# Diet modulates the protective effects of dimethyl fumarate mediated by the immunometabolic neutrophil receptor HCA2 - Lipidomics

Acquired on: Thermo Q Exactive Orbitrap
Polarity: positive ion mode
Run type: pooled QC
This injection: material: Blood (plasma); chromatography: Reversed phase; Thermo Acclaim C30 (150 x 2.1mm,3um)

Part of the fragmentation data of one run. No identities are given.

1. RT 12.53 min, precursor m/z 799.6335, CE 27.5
m/e	86.0963	91.9533	184.0739	185.0777	186.0786
Abund	3.3	7.0	100.0	22.2	11.1

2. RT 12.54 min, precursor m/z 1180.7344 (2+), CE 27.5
m/e	352.0643	651.5328	652.5440	775.5308	834.6065	1011.7192	1197.8019	1198.8174	1526.8810	1527.8844
Abund	18.9	89.7	30.9	35.6	36.3	15.8	100.0	74.1	24.7	24.7

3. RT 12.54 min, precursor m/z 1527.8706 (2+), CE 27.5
m/e	352.0638	947.2754	1197.8124	1198.8041	1509.8708	2039.5604	2160.9043	2364.6169	2947.3848	3007.4192
Abund	26.2	10.7	37.0	100.0	18.8	10.9	10.8	12.2	12.5	12.3

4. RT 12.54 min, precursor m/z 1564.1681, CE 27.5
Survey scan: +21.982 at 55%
m/e	113.9366	153.1416	184.0738	186.9391	269.8942	461.1945	949.1266
Abund	3.6	4.5	100.0	5.6	6.3	7.1	7.7

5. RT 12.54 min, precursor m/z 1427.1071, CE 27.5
m/e	146.9819	544.6008	651.5305	652.5312	702.3956	775.5247	834.5973	871.2181	940.0740	1328.4811
Abund	46.9	23.9	100.0	77.0	24.1	27.0	30.2	26.3	27.9	27.0

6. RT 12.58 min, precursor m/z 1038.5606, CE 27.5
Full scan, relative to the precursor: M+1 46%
m/e	86.0968	88.0475	91.9529	146.9828	329.9265	651.5339	775.5241	834.5980	862.6578	949.0735
Abund	15.6	7.1	33.2	29.1	9.4	100.0	35.1	52.2	9.4	11.2

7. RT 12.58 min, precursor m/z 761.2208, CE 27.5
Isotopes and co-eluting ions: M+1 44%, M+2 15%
m/e	91.0577	167.0560	184.0739	239.0954	299.0621	300.0630	301.0602	359.0294	360.0297	361.0284
Abund	26.5	25.3	100.0	16.0	33.8	26.3	28.2	14.7	15.4	18.8

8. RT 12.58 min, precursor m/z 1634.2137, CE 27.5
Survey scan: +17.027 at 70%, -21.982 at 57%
m/e	146.9820	416.7309	516.4391	618.5601	639.5417	651.5349	652.5385	775.5341	835.6047	1175.6102
Abund	49.6	36.7	31.9	31.8	69.9	100.0	61.6	60.0	45.8	39.6

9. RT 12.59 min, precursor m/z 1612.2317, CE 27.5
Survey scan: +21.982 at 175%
m/e	121.9412	153.8223	184.0739	421.8137	575.0931	727.6931
Abund	6.7	6.9	100.0	11.4	12.8	12.6

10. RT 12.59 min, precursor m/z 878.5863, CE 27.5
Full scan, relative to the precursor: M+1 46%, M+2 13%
m/e	86.0967	91.9490	91.9548	136.8406	146.9822	619.1600	627.5334	719.1929	751.5287	810.5949
Abund	39.2	39.0	39.2	22.6	100.0	21.5	68.6	23.5	32.6	53.7

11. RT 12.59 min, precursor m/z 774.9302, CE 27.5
m/e	73.9982	86.0967	91.9495	91.9559	120.9665	164.0086	184.0741	185.0777	213.9323	352.0640
Abund	2.6	5.1	10.6	4.4	5.8	7.9	100.0	6.2	2.7	10.4

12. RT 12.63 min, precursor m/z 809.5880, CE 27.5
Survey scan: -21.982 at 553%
m/e	86.0967	91.9536	146.9822	184.0739	185.0768	604.5367	625.5738	626.5173	626.5881	750.5293
Abund	42.3	25.1	100.0	67.9	13.0	17.6	12.1	33.6	13.9	12.2

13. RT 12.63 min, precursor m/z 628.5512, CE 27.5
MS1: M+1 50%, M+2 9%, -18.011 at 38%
m/e	79.9176	91.9535	187.1029	314.2182
Abund	26.7	100.0	27.9	29.2

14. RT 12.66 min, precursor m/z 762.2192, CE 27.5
m/e	86.0967	184.0741
Abund	3.4	100.0

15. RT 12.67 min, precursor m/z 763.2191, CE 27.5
m/e	86.0967	184.0741	185.0775
Abund	3.5	100.0	6.9

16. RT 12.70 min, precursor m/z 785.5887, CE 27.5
m/e	86.0967	146.9823	184.0741
Abund	4.9	5.9	100.0

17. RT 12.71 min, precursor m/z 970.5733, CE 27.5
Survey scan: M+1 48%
m/e	86.0968	91.9538	146.9830	180.0298	234.7474	310.9892	570.4319	651.5347	775.5227	834.5987
Abund	22.2	49.4	56.7	14.6	16.4	14.9	18.9	100.0	35.6	33.9

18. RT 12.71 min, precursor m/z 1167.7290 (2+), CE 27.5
m/e	358.6319	412.1786	651.5369	652.5239	834.6100	1171.7773	1172.7889	1500.8345	1711.2727
Abund	20.5	21.6	77.8	24.5	39.3	100.0	48.5	29.2	26.9

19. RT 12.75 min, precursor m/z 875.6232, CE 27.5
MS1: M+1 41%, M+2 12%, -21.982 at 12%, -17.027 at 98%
m/e	86.0966	91.9513	146.9822	399.8566	519.3441	559.1693	578.4235	624.5734	748.5579	807.6362
Abund	30.9	47.8	25.6	15.1	15.7	15.2	17.2	100.0	53.7	23.1

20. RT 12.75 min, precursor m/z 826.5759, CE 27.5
m/e	86.0969	91.9501	146.9823	162.9565	184.0740	283.7274	291.3086	493.5759	634.8807	767.5254
Abund	9.9	9.9	8.2	12.9	100.0	2.7	2.9	2.6	2.6	3.8

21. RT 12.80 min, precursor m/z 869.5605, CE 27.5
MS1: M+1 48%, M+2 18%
m/e	86.0969	91.9492	91.9545	146.9821	284.8694	365.7284	601.5180	606.5516	628.5413	725.5033
Abund	30.1	36.2	32.3	100.0	17.9	19.1	22.7	21.6	32.0	19.8

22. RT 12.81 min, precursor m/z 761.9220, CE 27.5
m/e	86.0966	184.0740	185.0776	186.0780
Abund	2.9	100.0	9.8	3.3

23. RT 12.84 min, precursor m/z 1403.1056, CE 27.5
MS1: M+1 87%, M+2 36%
m/e	146.9822	467.2555	579.5347	601.5152	605.5522	627.5341	725.5058	751.5280	784.5833	810.6002
Abund	100.0	4.3	7.4	8.4	35.9	77.9	7.9	46.6	5.9	40.8

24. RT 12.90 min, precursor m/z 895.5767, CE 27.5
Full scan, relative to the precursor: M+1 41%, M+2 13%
m/e	86.0965	91.9493	91.9556	127.1054	146.9822	397.0886	605.5528	627.5332	751.5229	810.6008
Abund	50.9	38.5	19.1	12.1	100.0	12.7	31.3	84.1	37.6	27.1

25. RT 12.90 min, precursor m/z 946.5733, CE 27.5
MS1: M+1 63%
m/e	86.0967	91.9490	91.9555	146.9824	502.9721	605.5494	627.5336	701.5791	751.5245	810.6012
Abund	25.3	46.0	20.5	100.0	9.7	31.1	75.4	9.7	37.2	47.4

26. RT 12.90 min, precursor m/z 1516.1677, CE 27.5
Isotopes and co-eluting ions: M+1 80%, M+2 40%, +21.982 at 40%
m/e	146.9827	184.0739	305.8389	395.0987	628.5377	629.5298	727.4031	751.5268	812.6141	1171.6240
Abund	8.5	100.0	3.5	3.6	3.9	3.7	3.5	3.8	3.9	4.1

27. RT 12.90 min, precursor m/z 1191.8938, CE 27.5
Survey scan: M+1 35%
m/e	86.0965	91.9495	146.9823	579.5312	601.5153	605.5502	627.5342	725.5140	751.5271	810.5938
Abund	25.8	25.2	100.0	12.0	17.1	15.5	43.1	10.7	22.8	14.6

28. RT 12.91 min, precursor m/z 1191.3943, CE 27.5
m/e	86.0967	91.9534	145.0598	146.9824	601.5145	605.5516	627.5317	751.5197	752.5160	810.5934
Abund	40.2	33.1	14.4	100.0	20.7	23.7	42.6	25.2	14.0	35.5

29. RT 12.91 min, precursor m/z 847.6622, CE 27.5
m/e	62.9953	91.9519	113.0089	184.0741	550.6417
Abund	8.6	49.1	12.2	100.0	11.8

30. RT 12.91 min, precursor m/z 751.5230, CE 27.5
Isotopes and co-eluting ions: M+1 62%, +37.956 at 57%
m/e	91.9534	95.0861	120.9671	146.9823	159.8879	161.9756	182.9071	459.9525	605.5510	627.5306
Abund	18.1	7.4	5.8	100.0	5.5	5.1	5.2	6.9	12.0	23.0

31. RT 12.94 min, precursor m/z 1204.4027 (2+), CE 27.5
m/e	198.0894	467.2538	605.5521	606.5543	627.5344	628.5374	751.5275	752.5306	810.6008	811.6036
Abund	3.8	5.3	34.3	9.3	100.0	30.2	74.6	24.0	92.9	38.1

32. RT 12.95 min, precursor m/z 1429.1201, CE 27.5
m/e	146.9822	188.0088	280.1458	389.0994	409.2136	467.2535	605.5515	627.5339	751.5266	810.6007
Abund	100.0	3.0	2.9	3.0	2.8	5.2	36.2	89.3	52.8	40.8

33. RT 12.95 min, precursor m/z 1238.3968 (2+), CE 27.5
m/e	198.0900	467.2546	605.5516	606.5608	627.5347	628.5372	751.5279	752.5286	810.6010	811.6026
Abund	3.5	4.0	22.4	5.7	84.1	24.4	67.5	21.1	100.0	31.9

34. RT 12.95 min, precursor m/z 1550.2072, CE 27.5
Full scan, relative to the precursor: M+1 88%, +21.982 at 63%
m/e	124.9999	184.0740	507.1096	788.6144
Abund	2.4	100.0	3.2	3.2

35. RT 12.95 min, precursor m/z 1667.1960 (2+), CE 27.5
m/e	605.5504	606.5576	627.5348	628.5390	751.5273	752.5305	810.6013	811.6044	1598.2209	1599.2072
Abund	17.7	7.2	55.4	26.1	52.4	27.1	100.0	57.4	4.7	8.7

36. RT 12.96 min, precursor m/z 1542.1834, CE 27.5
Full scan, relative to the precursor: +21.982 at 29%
m/e	125.0001	184.0740	788.6125	1444.9116
Abund	2.3	100.0	2.9	2.2

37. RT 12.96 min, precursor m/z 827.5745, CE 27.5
m/e	86.0966	162.9561	184.0740	185.0774	768.5045
Abund	8.1	13.1	100.0	12.1	2.5

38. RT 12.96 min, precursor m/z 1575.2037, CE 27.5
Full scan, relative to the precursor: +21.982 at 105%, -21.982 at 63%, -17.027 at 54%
m/e	124.9999	146.9817	184.0740	627.5385	788.6177	829.8752	1028.2842	1254.1078	1304.7344	1428.6630
Abund	2.6	3.1	100.0	3.5	4.2	2.5	3.0	2.8	2.6	2.7

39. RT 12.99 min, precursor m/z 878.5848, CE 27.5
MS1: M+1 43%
m/e	86.0967	91.9538	95.0860	146.9823	188.0092	467.2539	605.5525	627.5348	751.5275	810.6011
Abund	32.4	2.6	2.2	100.0	2.5	3.9	29.5	66.4	37.2	25.4

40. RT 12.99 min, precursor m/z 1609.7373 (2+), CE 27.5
m/e	605.5525	627.5359	628.5385	650.5882	651.5922	751.5278	774.5807	810.6010	811.6061	833.6547
Abund	15.7	64.6	14.1	47.1	11.9	57.9	46.6	100.0	15.9	27.3

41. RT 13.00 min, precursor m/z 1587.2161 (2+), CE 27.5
m/e	504.3463	605.5577	627.5343	628.5398	751.5278	752.5319	788.6177	789.6254	810.6000	811.6055
Abund	18.1	16.2	66.8	28.2	68.6	28.3	37.4	22.6	100.0	35.4

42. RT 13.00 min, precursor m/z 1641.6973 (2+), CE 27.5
m/e	605.5559	606.5496	627.5298	628.5391	650.5853	751.5245	752.5296	810.6020	811.6000	3101.3513
Abund	18.5	19.1	53.0	32.1	14.3	64.7	29.6	100.0	45.9	14.4

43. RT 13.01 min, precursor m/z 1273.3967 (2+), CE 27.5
m/e	605.5540	606.5564	627.5364	628.5364	751.5277	752.5280	810.5996	811.6039	812.6146	889.0253
Abund	19.5	15.2	63.0	37.1	68.4	31.7	100.0	74.5	14.8	6.2

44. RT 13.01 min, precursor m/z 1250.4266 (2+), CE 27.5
m/e	605.5579	627.5358	650.5876	651.5923	751.5278	774.5789	775.5905	810.6021	811.6042	833.6509
Abund	24.5	72.2	90.6	23.1	56.8	70.5	27.7	100.0	28.2	51.6

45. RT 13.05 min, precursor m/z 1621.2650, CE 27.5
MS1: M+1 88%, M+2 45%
m/e	146.9822	627.5354	628.5379	650.5870	651.5941	751.5273	774.5815	775.5850	810.6016	833.6481
Abund	43.1	36.3	19.8	100.0	68.0	23.4	52.0	36.6	24.0	19.7

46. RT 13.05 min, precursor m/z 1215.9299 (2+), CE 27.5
m/e	605.5503	627.5341	650.5879	651.5947	751.5266	774.5796	775.5872	810.6001	811.6052	833.6559
Abund	27.1	86.0	100.0	30.8	56.2	81.5	28.1	85.8	30.1	35.9

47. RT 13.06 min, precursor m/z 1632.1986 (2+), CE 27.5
m/e	507.3570	605.5497	606.5524	627.5347	628.5396	751.5277	752.5333	810.6008	811.6054	1598.1843
Abund	5.5	16.3	4.2	61.0	15.3	45.5	11.5	100.0	26.2	6.1

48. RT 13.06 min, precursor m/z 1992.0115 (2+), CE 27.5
m/e	605.5526	606.5576	627.5344	628.5376	751.5270	752.5293	810.6008	811.6033	812.6097	1599.2147
Abund	17.7	8.5	53.4	23.1	53.0	23.6	100.0	43.6	8.2	7.1

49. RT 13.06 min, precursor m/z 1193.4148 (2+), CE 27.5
m/e	184.0739	184.0889	507.4038	627.5359	628.5334	751.5333	752.5278	810.6021	1132.4784	1594.2424
Abund	100.0	14.6	12.0	30.1	14.1	24.2	15.7	32.7	11.7	13.4

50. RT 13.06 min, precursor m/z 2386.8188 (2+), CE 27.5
m/e	605.5563	627.5340	628.5375	751.5258	752.5273	810.6006	811.6037	1296.3831	1595.6364	2753.4404
Abund	11.2	41.2	12.0	48.8	12.2	100.0	22.4	5.7	6.6	6.0

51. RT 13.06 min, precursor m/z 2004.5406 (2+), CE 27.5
m/e	605.5529	627.5366	628.5384	650.5853	751.5303	752.5347	774.5822	810.5995	811.6062	833.6592
Abund	19.1	68.2	15.4	25.1	64.6	24.6	27.0	100.0	40.4	30.9

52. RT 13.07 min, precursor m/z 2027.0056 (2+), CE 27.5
m/e	605.5536	627.5336	628.5405	751.5283	752.5381	810.5992	811.6053	1598.2155	1599.1959	3365.5435
Abund	12.8	50.3	13.2	48.6	12.9	100.0	33.0	10.2	6.7	6.4

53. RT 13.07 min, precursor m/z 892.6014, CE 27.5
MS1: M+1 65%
m/e	69.8876	86.0968	91.9497	146.9823	465.2663	587.8231	605.5489	627.5345	751.5264	810.5960
Abund	6.2	29.6	27.9	100.0	8.3	8.5	25.1	68.2	32.6	29.5

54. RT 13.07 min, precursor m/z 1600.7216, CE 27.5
m/e	146.9822	184.0739	606.5554	627.5343	628.5375	629.5394	751.5268	752.5316	810.6029	811.6033
Abund	58.9	100.0	19.9	37.0	42.5	20.3	16.6	29.8	18.6	28.5

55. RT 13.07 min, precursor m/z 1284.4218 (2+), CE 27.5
m/e	627.5345	628.5385	650.5873	651.5920	751.5292	752.5356	774.5804	775.5836	810.6021	833.6527
Abund	58.5	21.6	66.7	26.6	59.5	29.3	38.9	31.5	100.0	40.6

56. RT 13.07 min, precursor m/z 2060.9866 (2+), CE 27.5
m/e	627.5391	751.5287	752.5413	810.6046	811.6088	909.6505	911.6875	1022.8172	1598.1521	3554.3745
Abund	46.4	64.4	23.9	100.0	21.0	15.8	16.0	16.4	22.3	22.9

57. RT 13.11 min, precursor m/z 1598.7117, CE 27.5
m/e	146.9823	184.0739	198.0896	467.2546	605.5521	627.5344	628.5385	751.5279	810.6015	811.6047
Abund	62.2	5.0	7.2	5.5	34.1	100.0	6.4	56.0	57.3	4.2

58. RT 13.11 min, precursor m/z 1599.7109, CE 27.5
m/e	146.9823	184.0739	605.5519	606.5550	627.5347	628.5376	751.5273	752.5298	810.6009	811.6036
Abund	100.0	67.6	31.6	23.3	96.1	71.7	54.6	47.2	57.1	51.5

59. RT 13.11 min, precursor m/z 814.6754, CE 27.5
m/e	86.0967	184.0740	185.0775	186.0785
Abund	4.0	100.0	4.0	2.3

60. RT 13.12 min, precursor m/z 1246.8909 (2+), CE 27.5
m/e	605.5588	627.5369	628.5369	751.5305	752.5325	810.5970	811.6008	1793.7698	1922.2928	2028.8105
Abund	23.6	61.2	31.2	53.9	33.2	100.0	34.1	22.4	21.2	25.5

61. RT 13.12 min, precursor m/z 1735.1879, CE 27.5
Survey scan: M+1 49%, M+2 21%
m/e	146.9815	605.5546	627.5357	628.5462	650.5800	751.5275	752.5298	810.6032	811.6057	1509.1227
Abund	66.0	41.2	100.0	30.6	24.2	77.0	24.8	87.6	54.0	21.6

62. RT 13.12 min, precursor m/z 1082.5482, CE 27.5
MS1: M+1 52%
m/e	86.0966	91.9499	91.9708	146.9821	159.8040	605.5499	627.5372	751.5209	810.6003
Abund	25.2	69.4	10.5	100.0	10.7	30.6	70.1	47.7	81.3

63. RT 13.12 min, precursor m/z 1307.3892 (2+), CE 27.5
m/e	605.5525	627.5344	628.5422	751.5308	752.5294	810.6000	811.6063	812.6057	1093.6366	1459.7821
Abund	17.3	35.7	27.9	50.0	16.1	100.0	67.2	18.6	8.4	10.2

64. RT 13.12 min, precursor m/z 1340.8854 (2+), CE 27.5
m/e	215.1879	322.4330	605.5570	627.5362	628.5397	751.5240	752.5237	810.6000	811.6146	2661.9150
Abund	7.3	9.0	13.1	43.0	13.8	51.8	15.6	100.0	24.4	13.5

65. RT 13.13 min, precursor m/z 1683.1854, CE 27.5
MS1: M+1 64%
m/e	136.8065	146.9817	180.1094	491.2258	627.5373	628.5382	751.5298	810.6041	1040.1729	1130.8799
Abund	21.8	78.6	23.4	30.8	98.5	43.5	64.1	100.0	40.1	42.0

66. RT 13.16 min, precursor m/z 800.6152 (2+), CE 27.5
m/e	124.9999	184.0740
Abund	2.6	100.0

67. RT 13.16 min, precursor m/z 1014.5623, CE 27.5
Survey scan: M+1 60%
m/e	86.0967	91.9480	91.9534	146.9824	524.1293	627.5352	751.5276	810.4715	810.6017	996.1370
Abund	30.6	13.0	25.9	79.0	8.0	100.0	56.6	8.9	88.8	8.7

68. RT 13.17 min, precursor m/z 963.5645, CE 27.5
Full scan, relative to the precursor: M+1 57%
m/e	86.0969	91.9516	146.9824	170.7980	177.1104	259.2397	607.2471	627.5300	751.5142	810.5913
Abund	37.9	100.0	94.6	25.4	26.4	24.5	28.8	54.3	41.7	44.1

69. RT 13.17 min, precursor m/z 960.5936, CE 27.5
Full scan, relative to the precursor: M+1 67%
m/e	86.0968	91.9510	146.9822	221.9101	252.0740	601.5189	605.5539	627.5314	751.5288	810.5980
Abund	34.3	100.0	92.9	18.5	19.8	23.8	39.9	71.1	34.1	35.6

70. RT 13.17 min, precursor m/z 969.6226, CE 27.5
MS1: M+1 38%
m/e	86.0968	91.9506	146.9821	273.9516	650.5864	652.4316	774.5746
Abund	21.0	93.4	16.6	14.7	100.0	15.3	47.9

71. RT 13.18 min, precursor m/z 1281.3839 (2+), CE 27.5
m/e	436.6165	504.8967	627.5313	751.5295	810.6003	811.6001	1566.1722
Abund	27.3	31.1	37.2	64.8	100.0	64.1	40.9

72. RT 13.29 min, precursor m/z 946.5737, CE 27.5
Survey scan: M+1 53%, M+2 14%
m/e	86.0969	91.9528	146.9822	148.0863	460.0144	467.2584	605.5516	627.5349	751.5246	810.5914
Abund	22.2	20.4	100.0	7.3	8.5	7.9	25.7	62.5	36.9	36.8

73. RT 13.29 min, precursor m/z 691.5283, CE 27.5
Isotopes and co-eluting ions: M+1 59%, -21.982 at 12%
m/e	91.9480	91.9536	281.9574	352.2898	393.4166	435.4860	691.5283
Abund	14.9	22.4	9.1	9.0	7.7	7.8	100.0

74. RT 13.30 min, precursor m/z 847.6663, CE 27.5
m/e	91.9479	91.9540	146.9826	184.0742	196.0189	308.2869	431.7762	779.3104
Abund	48.3	70.6	24.1	100.0	23.7	19.9	21.7	21.5

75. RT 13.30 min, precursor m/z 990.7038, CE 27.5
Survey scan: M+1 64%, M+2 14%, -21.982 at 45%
m/e	91.9479	91.9542	162.2104	197.0812	270.7636	293.2460	490.7735	495.8740	609.2651	663.1886
Abund	20.1	34.1	11.1	100.0	12.0	10.9	10.6	14.4	11.0	13.0

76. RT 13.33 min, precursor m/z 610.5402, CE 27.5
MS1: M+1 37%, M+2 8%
m/e	50.0310	91.9481	91.9541	128.9203	299.2586	346.3330	368.3162	421.1671	610.5420
Abund	0.8	1.2	2.6	0.8	1.3	1.2	1.3	0.8	100.0

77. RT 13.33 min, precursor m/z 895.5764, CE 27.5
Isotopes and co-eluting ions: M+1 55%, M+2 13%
m/e	86.0967	91.9483	91.9543	117.9582	146.9823	268.0201	627.5316	654.5461	751.5290	810.5986
Abund	22.6	25.9	31.2	15.4	100.0	15.8	72.5	20.4	61.7	41.6

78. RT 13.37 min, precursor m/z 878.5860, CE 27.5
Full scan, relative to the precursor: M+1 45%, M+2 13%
m/e	86.0968	91.9536	146.9822	467.2537	605.5522	627.4286	627.5334	751.5284	781.6263	810.6017
Abund	32.6	5.9	100.0	4.9	26.4	3.1	71.0	31.7	2.1	27.0

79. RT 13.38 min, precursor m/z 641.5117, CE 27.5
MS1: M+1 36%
m/e	57.0703	71.0858	85.1014	91.9492	91.9550	106.9155	144.0894	203.0148	210.9617	641.5178
Abund	14.1	14.5	13.8	29.3	20.3	12.0	11.6	10.4	13.0	100.0

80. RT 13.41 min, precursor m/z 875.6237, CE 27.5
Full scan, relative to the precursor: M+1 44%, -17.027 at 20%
m/e	86.0968	91.9502	146.9823	184.0744	270.2657	558.3688	624.5729	652.7203	748.5632	807.6296
Abund	21.3	30.8	15.5	11.8	9.8	10.2	100.0	10.0	63.2	13.5

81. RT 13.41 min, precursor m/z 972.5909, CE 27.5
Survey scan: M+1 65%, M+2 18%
m/e	76.8793	86.0971	91.9500	146.9827	477.9030	552.5146	631.5625	653.5485	777.5308	836.6239
Abund	21.6	28.9	100.0	79.6	22.3	22.1	25.6	92.1	29.2	24.9

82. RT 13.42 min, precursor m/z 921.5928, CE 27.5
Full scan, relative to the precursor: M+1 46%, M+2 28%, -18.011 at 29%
m/e	91.9486	91.9538	146.9824	556.8381	653.5534	704.6376	718.3759	777.5276	836.6117	878.7062
Abund	62.3	58.5	100.0	36.2	77.7	40.4	36.1	57.2	50.8	40.8

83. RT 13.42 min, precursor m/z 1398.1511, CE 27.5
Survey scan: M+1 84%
m/e	120.0124	146.9822	577.1187	605.5507	627.5346	656.1981	751.5280	810.6039
Abund	13.8	100.0	15.1	44.5	82.8	18.9	58.3	32.5

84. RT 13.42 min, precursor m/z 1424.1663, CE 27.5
m/e	146.9819	319.2675	653.5496	678.6790	777.5372	1048.1396	1394.4412
Abund	100.0	26.3	73.7	25.4	48.5	28.1	29.8

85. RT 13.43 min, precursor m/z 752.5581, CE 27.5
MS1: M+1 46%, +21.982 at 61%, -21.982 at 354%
m/e	57.0702	85.1016	91.9519	175.1363	248.1786	282.2687	467.2533	562.6279	589.5538	684.1444
Abund	46.6	51.0	100.0	47.4	47.9	46.4	48.2	48.8	75.0	57.9

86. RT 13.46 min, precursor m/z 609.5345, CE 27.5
m/e	91.9473	91.9526	195.2186	309.3156	609.5372
Abund	11.0	33.5	11.2	10.3	100.0

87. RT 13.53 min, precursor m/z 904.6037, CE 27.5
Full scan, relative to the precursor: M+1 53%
m/e	86.0967	91.9471	91.9526	146.9822	214.9340	631.5672	653.5496	777.5408	836.6154
Abund	35.1	11.2	28.7	100.0	7.1	12.9	85.9	43.5	29.5

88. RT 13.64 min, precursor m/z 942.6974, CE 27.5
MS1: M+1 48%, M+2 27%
m/e	91.9492	112.8678	151.8090	168.1961	376.6710	442.7010	447.7480	544.9420	710.9794	718.1387
Abund	100.0	28.0	33.3	28.8	28.5	32.1	30.3	28.5	31.0	28.2

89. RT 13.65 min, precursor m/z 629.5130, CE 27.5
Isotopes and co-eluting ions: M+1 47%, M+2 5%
m/e	91.9498	121.9427	153.9235	262.2559	264.2690	265.2726	349.3381	493.1450	629.5123
Abund	38.0	33.7	33.0	40.2	65.4	52.1	37.6	40.6	100.0

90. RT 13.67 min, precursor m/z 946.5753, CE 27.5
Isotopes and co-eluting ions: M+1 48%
m/e	86.0970	91.9511	146.9823	219.1948	267.7054	535.7892	618.9119	627.5350	730.0776	751.5190
Abund	38.2	100.0	89.0	19.2	24.1	20.6	26.2	33.3	23.5	36.7

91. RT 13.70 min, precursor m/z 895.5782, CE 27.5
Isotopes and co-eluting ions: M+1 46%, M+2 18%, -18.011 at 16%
m/e	64.8956	86.0965	91.9518	146.9822	176.1951	541.2556	654.5565	727.9641
Abund	21.8	36.6	100.0	94.0	25.0	29.9	33.8	29.1

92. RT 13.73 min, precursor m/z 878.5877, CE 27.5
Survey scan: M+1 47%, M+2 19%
m/e	86.0967	91.9525	146.9823	149.9446	605.5527	627.5333	751.5286	763.2040	810.6084
Abund	42.4	27.9	100.0	6.7	30.7	81.0	35.4	7.6	35.7

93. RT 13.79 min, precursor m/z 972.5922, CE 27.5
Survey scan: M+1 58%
m/e	86.0970	89.0684	91.9519	140.1280	146.9829	306.8375	355.3797	653.5501	727.0836	777.5377
Abund	40.4	21.1	87.5	19.1	85.5	20.4	26.0	100.0	21.5	47.9

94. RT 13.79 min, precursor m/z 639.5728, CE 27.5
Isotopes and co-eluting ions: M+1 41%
m/e	57.0704	69.0340	71.0859	85.1012	91.9526	97.1262	109.1021
Abund	100.0	28.4	85.0	42.1	93.3	25.8	25.1

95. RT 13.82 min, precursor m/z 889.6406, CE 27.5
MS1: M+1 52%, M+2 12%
m/e	70.9536	86.0968	91.9494	91.9546	131.9997	146.9823	260.0992	638.5868	762.5806	821.6494
Abund	6.0	25.7	19.1	12.7	6.5	15.5	6.9	100.0	58.8	13.3

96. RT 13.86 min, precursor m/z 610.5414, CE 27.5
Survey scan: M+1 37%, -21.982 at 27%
m/e	57.9797	91.9485	91.9544	213.0807	337.1359	436.3011	610.5380
Abund	21.6	51.4	54.5	26.3	24.9	34.4	100.0

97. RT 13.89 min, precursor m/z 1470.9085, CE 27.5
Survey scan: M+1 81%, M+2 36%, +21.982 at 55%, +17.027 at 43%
m/e	126.0553	138.0555	144.0661	168.0663	186.0769	204.0873	264.2694	282.2799	290.0874	618.6208
Abund	21.2	23.1	23.0	12.7	53.7	100.0	80.6	7.7	12.0	13.4

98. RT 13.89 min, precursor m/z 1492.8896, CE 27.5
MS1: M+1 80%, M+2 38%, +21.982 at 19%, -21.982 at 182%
m/e	982.7184	1185.7998	1448.8661
Abund	8.1	100.0	4.1

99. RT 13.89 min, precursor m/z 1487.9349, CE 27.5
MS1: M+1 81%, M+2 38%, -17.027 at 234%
m/e	126.0554	138.0553	144.0658	168.0660	186.0767	204.0873	264.2694	290.0877	600.6059	618.6197
Abund	20.1	19.9	17.2	8.2	52.0	100.0	69.6	18.7	7.3	18.2

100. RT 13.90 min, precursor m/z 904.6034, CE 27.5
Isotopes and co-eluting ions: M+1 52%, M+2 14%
m/e	86.0966	91.9499	146.9821	319.7903	631.5661	653.5505	664.9275	777.5364	836.6147	882.1246
Abund	31.5	23.0	88.8	7.2	23.9	100.0	7.3	37.2	32.5	8.4

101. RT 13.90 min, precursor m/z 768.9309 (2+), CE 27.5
m/e	131.7556	132.9879	184.0739	352.0625	459.5255	768.9261	982.7230	1185.7980	1186.7897	1514.8539
Abund	9.3	9.3	21.7	71.2	7.5	11.8	12.7	100.0	16.7	12.2

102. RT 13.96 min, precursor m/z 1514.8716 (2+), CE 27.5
m/e	352.0633	482.7777	982.7345	1117.6720	1185.7986	1293.7673	1514.8743	1528.8606	2191.8320	2939.2224
Abund	8.7	8.0	10.3	9.2	100.0	15.2	24.7	9.0	12.0	10.8

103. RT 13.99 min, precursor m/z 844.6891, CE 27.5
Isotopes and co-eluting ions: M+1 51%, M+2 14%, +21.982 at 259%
m/e	60.0450	91.9487	91.9550	184.0738	282.2807	606.8605	610.6494	664.6233	700.1859	828.6173
Abund	39.8	100.0	62.2	36.8	72.1	36.1	38.5	90.9	36.0	46.4

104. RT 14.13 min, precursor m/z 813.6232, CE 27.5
m/e	86.0966	91.9488	184.0739	185.0773
Abund	4.0	2.9	100.0	4.2

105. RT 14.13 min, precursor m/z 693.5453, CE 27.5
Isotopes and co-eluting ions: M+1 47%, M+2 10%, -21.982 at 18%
m/e	59.0292	91.9516	201.7944	231.0974	436.2350	518.2676	535.4606	693.5468
Abund	10.1	47.6	10.6	12.1	11.0	13.3	11.4	100.0

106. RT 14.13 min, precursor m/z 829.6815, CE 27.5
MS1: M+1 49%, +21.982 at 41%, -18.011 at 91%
m/e	58.0329	86.0969	91.9499	167.1496	184.0740	294.9448	415.7680
Abund	2.6	4.5	12.5	2.8	100.0	2.9	3.0

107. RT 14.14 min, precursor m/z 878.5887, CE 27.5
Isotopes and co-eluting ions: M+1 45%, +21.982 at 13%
m/e	73.0205	86.0970	91.9509	91.9558	146.9823	605.5490	627.5311	664.3538	810.5963
Abund	16.5	37.4	84.9	17.0	98.1	21.1	100.0	18.4	40.4

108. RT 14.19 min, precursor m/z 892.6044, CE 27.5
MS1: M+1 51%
m/e	86.0967	91.9528	146.9825	184.0740	491.2460	619.5669	622.5021	641.5474	765.5317	824.5999
Abund	34.8	62.1	100.0	53.8	19.2	27.0	15.2	76.9	21.7	40.7

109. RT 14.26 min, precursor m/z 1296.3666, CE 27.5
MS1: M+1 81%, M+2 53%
m/e	91.9489	91.9551	285.0102	299.0623	355.0721	359.0291	551.1916	589.1265	737.6220	952.0433
Abund	73.3	47.6	40.1	55.8	100.0	49.9	28.6	28.2	28.4	29.5

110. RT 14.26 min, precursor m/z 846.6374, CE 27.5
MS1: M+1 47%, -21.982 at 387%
m/e	86.0967	91.9514	146.9826	167.0654	184.0738	235.1087	294.6794	294.7206	482.8680	677.5212
Abund	6.1	23.0	18.2	5.2	100.0	5.5	6.1	5.6	5.9	6.4

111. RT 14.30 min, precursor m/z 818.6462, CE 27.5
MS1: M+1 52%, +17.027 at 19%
m/e	74.9737	80.8859	83.9351	90.9612	91.9513	184.0738	233.7874	306.0111	553.7281	818.6516
Abund	3.6	4.2	3.9	4.7	12.8	55.7	3.6	4.2	4.8	100.0

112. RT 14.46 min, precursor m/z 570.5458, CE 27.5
m/e	57.0702	67.0546	69.0701	71.0858	81.0703	91.9483	91.9543	95.0860	121.1021	570.5480
Abund	91.3	44.5	40.8	58.1	63.6	47.5	51.4	76.3	46.1	100.0

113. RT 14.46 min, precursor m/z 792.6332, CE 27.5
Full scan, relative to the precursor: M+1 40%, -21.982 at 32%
m/e	58.9485	91.9513	184.0739	196.7941	227.8558	243.7589	289.1592	593.6388	657.2174	792.6381
Abund	8.8	43.1	100.0	9.5	9.6	10.0	11.4	10.9	11.7	99.7

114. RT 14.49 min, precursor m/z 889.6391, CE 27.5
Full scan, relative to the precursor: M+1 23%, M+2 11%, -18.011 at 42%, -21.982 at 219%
m/e	71.0113	86.0966	91.9472	91.9529	146.9823	323.0983	419.8664	638.5877	762.5795
Abund	13.5	22.6	19.0	50.7	28.5	12.6	18.4	100.0	73.1

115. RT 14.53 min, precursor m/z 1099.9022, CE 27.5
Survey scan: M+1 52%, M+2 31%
m/e	85.9586	91.0567	91.9503	156.0813	388.3949	564.1516	789.8819	827.5688
Abund	18.7	15.3	100.0	18.1	20.4	17.7	17.6	20.4

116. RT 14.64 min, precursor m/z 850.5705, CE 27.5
m/e	86.0966	91.9534	167.9801	184.0739	850.5674
Abund	4.0	2.6	2.3	100.0	6.9

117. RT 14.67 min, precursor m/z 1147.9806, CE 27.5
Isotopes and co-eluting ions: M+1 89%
m/e	91.9491	91.9545	143.8893	316.7164	382.1180	439.1446	617.5125	651.2928	880.7617	1079.9844
Abund	27.5	33.9	17.4	17.3	18.3	18.3	100.0	18.4	20.0	21.6

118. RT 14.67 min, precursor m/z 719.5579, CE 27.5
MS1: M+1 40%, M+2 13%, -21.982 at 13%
m/e	74.8939	91.9506	92.9491	289.0943	336.3688	352.8480	431.6580	532.0963	568.8812	719.5594
Abund	19.6	29.3	16.1	18.8	16.5	19.4	20.1	20.1	20.0	100.0
